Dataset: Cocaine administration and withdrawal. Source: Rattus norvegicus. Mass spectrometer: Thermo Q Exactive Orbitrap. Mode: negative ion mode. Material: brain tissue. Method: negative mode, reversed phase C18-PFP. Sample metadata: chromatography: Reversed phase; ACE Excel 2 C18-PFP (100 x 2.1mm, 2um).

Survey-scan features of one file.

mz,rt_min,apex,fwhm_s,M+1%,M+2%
149.1,0.68,4.8e4,2,-,-
252.1,0.68,4.7e4,3,-,-
403.0,0.68,4.2e4,3,-,-
280.0,0.68,4.1e4,4,-,-
232.1,0.69,6.6e4,2,-,-
92.1,0.69,6.5e4,2,-,-
225.0,0.69,6.3e4,3,-,-
262.9,0.69,5.1e4,3,26,-
344.0,0.70,4.7e5,2,14,10
164.1,0.70,3.4e5,2,7,-
87.0,0.70,2.1e5,2,-,-
365.2,0.70,9.7e4,3,-,-
175.2,0.70,5.4e4,2,-,-
250.1,0.70,4.9e4,2,-,-
222.1,0.70,4.4e4,2,-,-
231.2,0.70,4.1e4,3,-,-
128.0,0.70,2.7e5,2,-,-
308.1,0.70,1.5e5,2,-,-
376.1,0.70,1.4e5,2,-,-
315.1,0.70,1.2e5,2,-,-
155.0,0.70,1.0e5,2,-,-
353.1,0.70,7.8e4,2,-,-
347.0,0.70,7.6e4,2,28,-
385.0,0.70,6.5e4,2,-,-
354.1,0.70,5.0e4,2,-,-
543.9,0.71,4.6e4,2,-,-
173.1,0.71,3.2e5,2,9,-
357.1,0.71,9.4e4,2,-,-
540.8,0.71,6.1e4,2,-,-
167.0,0.72,5.7e6,2,6,1
335.0,0.72,2.1e6,2,12,2
670.2,0.72,1.0e5,2,31,-
670.8,0.72,7.1e4,2,-,-
676.7,0.72,5.9e4,2,42,-
322.0,0.73,5.0e4,2,-,-
91.0,0.74,2.4e6,2,4,-
509.1,0.74,4.6e5,2,22,6
135.0,0.74,4.4e5,2,6,5
154.0,0.74,4.3e5,3,-,-
515.1,0.74,9.9e4,3,23,9
